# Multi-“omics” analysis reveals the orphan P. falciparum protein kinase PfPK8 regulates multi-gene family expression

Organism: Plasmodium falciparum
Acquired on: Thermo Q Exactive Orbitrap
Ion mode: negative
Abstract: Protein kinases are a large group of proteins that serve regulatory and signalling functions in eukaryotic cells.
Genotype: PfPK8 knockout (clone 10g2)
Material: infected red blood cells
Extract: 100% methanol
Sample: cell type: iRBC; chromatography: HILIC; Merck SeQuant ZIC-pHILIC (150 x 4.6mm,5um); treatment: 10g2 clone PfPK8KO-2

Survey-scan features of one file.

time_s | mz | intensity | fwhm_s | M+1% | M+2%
910 | 259.057 | 7.4e4 | 12 | - | -
910 | 247.049 | 6.7e4 | 15 | - | -
910 | 549.101 | 6.5e4 | 12 | - | -
910 | 441.124 | 6.2e4 | 8 | - | -
910 | 298.970 | 5.1e4 | 14 | - | -
911 | 313.081 | 3.2e5 | 13 | 11 | -
911 | 577.130 | 2.5e5 | 10 | 24 | -
911 | 274.141 | 2.2e5 | 14 | - | -
911 | 619.154 | 2.2e5 | 10 | 24 | -
911 | 717.191 | 1.6e5 | 10 | 24 | -
911 | 633.122 | 9.9e4 | 10 | - | -
911 | 113.072 | 7.7e4 | 12 | - | -
911 | 554.984 | 6.1e4 | 8 | - | -
911 | 132.043 | 5.8e4 | 13 | - | -
911 | 677.160 | 5.7e4 | 8 | - | -
911 | 529.060 | 5.3e4 | 4 | - | -
912 | 383.119 | 1.2e5 | 10 | - | -
912 | 908.592 | 1.1e5 | 16 | - | -
912 | 835.148 | 9.4e4 | 10 | - | -
912 | 229.120 | 7.2e4 | 15 | - | -
912 | 479.094 | 4.8e4 | 8 | - | -
913 | 145.002 | 2.7e5 | 11 | - | -
913 | 229.102 | 2.2e5 | 16 | - | -
913 | 112.977 | 1.7e5 | 8 | - | -
913 | 285.082 | 1.1e5 | 12 | - | -
913 | 105.936 | 8.7e4 | 43 | - | -
913 | 695.088 | 7.8e4 | 10 | - | -
913 | 831.233 | 7.2e4 | 11 | - | -
913 | 167.997 | 6.9e4 | 8 | - | -
913 | 824.521 | 6.5e4 | 12 | - | -
913 | 761.182 | 5.7e4 | 7 | - | -
913 | 563.139 | 4.9e4 | 10 | - | -
913 | 168.082 | 4.8e4 | 6 | - | -
914 | 241.089 | 2.3e5 | 12 | - | -
914 | 129.092 | 8.9e4 | 88 | - | -
914 | 493.062 | 8.5e4 | 11 | - | -
914 | 632.173 | 6.0e4 | 16 | - | -
914 | 599.112 | 5.5e4 | 10 | - | -
914 | 275.144 | 4.9e4 | 5 | - | -
915 | 397.087 | 8.2e4 | 11 | - | -
915 | 91.022 | 6.7e4 | 27 | - | -
915 | 299.050 | 6.3e4 | 11 | - | -
915 | 506.170 | 4.9e4 | 11 | - | -
915 | 597.350 | 3.9e5 | 16 | 37 | 9
915 | 260.089 | 2.4e5 | 15 | - | -
915 | 145.026 | 2.4e5 | 14 | - | -
915 | 153.028 | 2.2e5 | 15 | - | -
915 | 459.102 | 1.8e5 | 9 | 23 | -
915 | 251.065 | 1.8e5 | 15 | 16 | -
915 | 276.084 | 1.8e5 | 12 | - | -
915 | 823.517 | 1.7e5 | 14 | - | -
915 | 907.589 | 1.7e5 | 16 | - | -
915 | 131.057 | 1.3e5 | 11 | - | -
915 | 375.033 | 1.2e5 | 9 | - | -
915 | 369.022 | 8.4e4 | 16 | - | -
915 | 258.073 | 7.7e4 | 13 | - | -
915 | 191.020 | 6.5e4 | 22 | - | -
915 | 419.071 | 6.1e4 | 8 | - | -
915 | 267.073 | 5.2e4 | 13 | - | -
916 | 112.994 | 2.5e5 | 5 | - | -
916 | 166.996 | 8.2e4 | 14 | - | -
916 | 577.060 | 8.0e4 | 11 | - | -
916 | 215.029 | 6.8e4 | 14 | - | -
916 | 229.036 | 5.7e4 | 7 | - | -
916 | 241.590 | 5.2e4 | 10 | - | -
916 | 154.074 | 4.8e4 | 17 | - | -
917 | 357.141 | 1.1e5 | 10 | 18 | -
917 | 666.250 | 5.6e4 | 14 | - | -
917 | 383.048 | 5.3e4 | 9 | - | -
918 | 505.167 | 1.4e5 | 12 | - | -
918 | 459.031 | 1.2e5 | 13 | - | -
918 | 713.204 | 9.3e4 | 8 | 26 | -
918 | 481.084 | 4.9e4 | 8 | - | -
919 | 233.078 | 4.6e5 | 16 | 11 | -
919 | 131.057 | 5.4e4 | 4 | - | -
920 | 294.179 | 5.8e4 | 22 | - | -
920 | 160.949 | 5.0e4 | 15 | - | -
921 | 346.056 | 1.2e5 | 12 | - | -
921 | 270.157 | 6.9e4 | 12 | - | -
922 | 94.980 | 4.1e5 | 155 | - | -
922 | 740.496 | 3.8e5 | 13 | 38 | 8
922 | 102.056 | 3.4e5 | 12 | - | -
922 | 713.474 | 2.1e5 | 9 | 41 | 41
922 | 241.156 | 1.3e5 | 21 | - | -
922 | 143.083 | 1.2e5 | 40 | - | -
922 | 399.250 | 1.0e5 | 21 | 23 | -
922 | 103.004 | 6.3e4 | 19 | - | -
922 | 112.973 | 5.6e4 | 22 | - | -
923 | 181.072 | 2.9e5 | 16 | 10 | -
923 | 176.044 | 1.5e5 | 9 | - | -
923 | 116.960 | 9.7e4 | 17 | - | -
923 | 144.976 | 9.1e4 | 13 | - | -
923 | 96.960 | 8.1e4 | 27 | - | -
923 | 326.134 | 6.6e4 | 8 | - | -
923 | 328.059 | 6.0e4 | 12 | - | -
923 | 116.929 | 5.4e4 | 17 | - | -
924 | 100.986 | 2.0e5 | 18 | - | -
924 | 369.251 | 6.6e4 | 16 | - | -
924 | 90.971 | 4.8e4 | 15 | - | -
925 | 290.100 | 2.0e5 | 11 | - | -
